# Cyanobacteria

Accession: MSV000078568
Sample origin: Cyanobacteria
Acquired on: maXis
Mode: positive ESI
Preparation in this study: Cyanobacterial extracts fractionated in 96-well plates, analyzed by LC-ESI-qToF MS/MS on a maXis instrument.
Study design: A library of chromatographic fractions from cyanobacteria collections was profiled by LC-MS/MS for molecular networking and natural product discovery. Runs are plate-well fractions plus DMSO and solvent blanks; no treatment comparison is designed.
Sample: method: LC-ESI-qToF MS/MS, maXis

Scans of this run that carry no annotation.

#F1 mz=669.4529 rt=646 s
158.964;9 203.048;17 314.290;10 362.931;13 374.027;9 441.248;17 443.259;10 444.350;9 460.910;13 462.359;15 469.281;13 655.501;9 659.891;9 669.454;100

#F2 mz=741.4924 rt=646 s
203.054;6 211.205;9 243.085;6 285.240;23 286.246;8 447.292;13 469.277;100 470.283;18 517.278;35 517.343;6 518.281;11 739.478;7 739.564;5 741.493;33

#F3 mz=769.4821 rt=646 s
158.967;14 226.946;22 309.243;23 335.268;16 491.260;14 493.274;100 494.282;14 519.292;25 566.890;16 607.485;14 765.481;15 767.523;20 767.570;14 769.488;40

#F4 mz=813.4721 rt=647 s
285.243;4 469.275;19 470.276;5 517.276;6 557.262;3 607.505;4 744.480;5 745.483;100 746.489;56 747.494;23 748.481;4 767.463;8 768.477;4 811.492;3

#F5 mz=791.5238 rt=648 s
91.037;3 140.075;3 243.086;3 306.168;3 313.270;4 317.209;5 318.213;4 497.306;19 498.315;8 535.285;13 536.285;3 788.471;3 788.552;4 791.529;100

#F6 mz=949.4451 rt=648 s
226.946;11 231.093;13 384.785;11 469.285;13 509.277;22 515.254;11 557.277;11 745.481;100 746.480;38 747.503;13 767.475;21 768.470;12 903.439;26 904.450;14

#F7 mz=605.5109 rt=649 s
125.136;1 200.957;1 234.186;1 277.215;1 318.805;1 455.308;1 558.254;1 570.371;1 573.346;1 601.524;1 602.468;1 602.531;1 603.409;1 605.511;100

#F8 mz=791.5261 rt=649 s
243.081;3 317.212;4 475.316;2 497.306;28 498.310;5 499.314;4 517.271;2 535.290;10 536.287;6 787.478;2 788.540;2 789.516;2 789.591;2 791.527;100

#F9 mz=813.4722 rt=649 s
259.074;3 281.063;4 469.271;10 470.278;5 517.275;5 518.282;5 745.485;100 746.490;29 747.486;15 767.466;5 785.493;3 810.541;3 810.599;4 811.672;4

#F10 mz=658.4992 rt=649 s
121.029;9 151.073;10 212.210;9 226.952;12 234.182;16 254.958;14 334.266;12 457.864;11 490.349;25 590.495;10 640.477;9 656.481;17 656.567;11 658.500;100

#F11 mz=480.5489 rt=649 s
165.084;6 185.016;7 200.949;7 226.958;5 256.296;5 410.060;6 439.126;6 441.298;15 442.300;9 465.532;5 477.446;6 478.547;6 478.735;6 480.549;100

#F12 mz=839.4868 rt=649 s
158.964;13 226.952;24 491.256;18 493.277;12 521.310;10 566.886;16 769.487;12 771.501;100 772.507;58 773.504;19 794.485;9 835.554;10 836.548;10 837.566;12
